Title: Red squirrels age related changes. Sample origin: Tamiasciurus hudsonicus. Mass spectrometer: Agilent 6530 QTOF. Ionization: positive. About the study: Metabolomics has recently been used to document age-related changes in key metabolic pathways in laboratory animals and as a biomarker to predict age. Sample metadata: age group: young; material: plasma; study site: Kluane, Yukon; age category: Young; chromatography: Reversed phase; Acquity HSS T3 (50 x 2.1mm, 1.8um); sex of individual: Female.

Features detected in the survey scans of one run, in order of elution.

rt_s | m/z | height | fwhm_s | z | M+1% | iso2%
109 | 116.070 | 3.3e3 | 48 | - | - | -
109 | 268.104 | 1.1e4 | 8 | - | - | -
109 | 231.084 | 9.5e3 | 4 | - | - | -
109 | 221.092 | 8.6e3 | 10 | - | - | -
110 | 154.054 | 1.7e4 | 9 | 1 | 10 | -
110 | 175.048 | 1.6e4 | 13 | - | - | -
110 | 203.078 | 5.9e3 | 6 | - | - | -
110 | 115.039 | 5.0e3 | 9 | - | - | -
110 | 443.129 | 7.6e3 | 17 | 1 | 29 | -
111 | 136.042 | 5.4e3 | 12 | - | - | -
111 | 276.144 | 3.8e3 | 12 | - | - | -
112 | 552.180 | 7.6e3 | 5 | 1 | 27 | 8
112 | 556.142 | 3.9e3 | 6 | 2 | 43 | -
112 | 353.041 | 3.2e3 | 7 | - | - | -
113 | 294.155 | 1.1e4 | 12 | 1 | 19 | -
113 | 146.079 | 3.1e3 | 4 | - | - | -
113 | 168.064 | 3.7e3 | 7 | - | - | -
114 | 162.107 | 4.8e3 | 5 | - | - | -
115 | 211.087 | 7.6e3 | 10 | - | - | -
115 | 162.058 | 1.7e4 | 6 | 1 | 10 | -
115 | 186.058 | 6.0e3 | 10 | - | - | -
119 | 61.040 | 3.5e3 | 33 | - | - | -
120 | 203.053 | 5.7e3 | 19 | - | - | -
120 | 180.069 | 4.5e3 | 8 | - | - | -
121 | 202.051 | 9.3e3 | 8 | - | - | -
122 | 181.093 | 3.3e3 | 8 | - | - | -
122 | 97.969 | 3.2e3 | 38 | - | - | -
123 | 279.101 | 7.4e3 | 7 | - | - | -
123 | 212.091 | 4.7e3 | 13 | - | - | -
124 | 220.100 | 4.1e3 | 11 | - | - | -
125 | 174.112 | 9.3e3 | 9 | - | - | -
125 | 384.130 | 4.5e3 | 6 | 1 | 25 | -
127 | 201.075 | 3.9e3 | 5 | - | - | -
127 | 293.244 | 7.5e3 | 5 | 1 | 19 | -
128 | 141.958 | 1.5e4 | 46 | - | - | -
128 | 189.110 | 3.2e3 | 6 | - | - | -
129 | 169.048 | 1.5e4 | 4 | - | - | -
129 | 252.124 | 4.9e3 | 6 | - | - | -
130 | 247.129 | 1.2e4 | 7 | 1 | 15 | -
130 | 139.038 | 4.7e3 | 11 | - | - | -
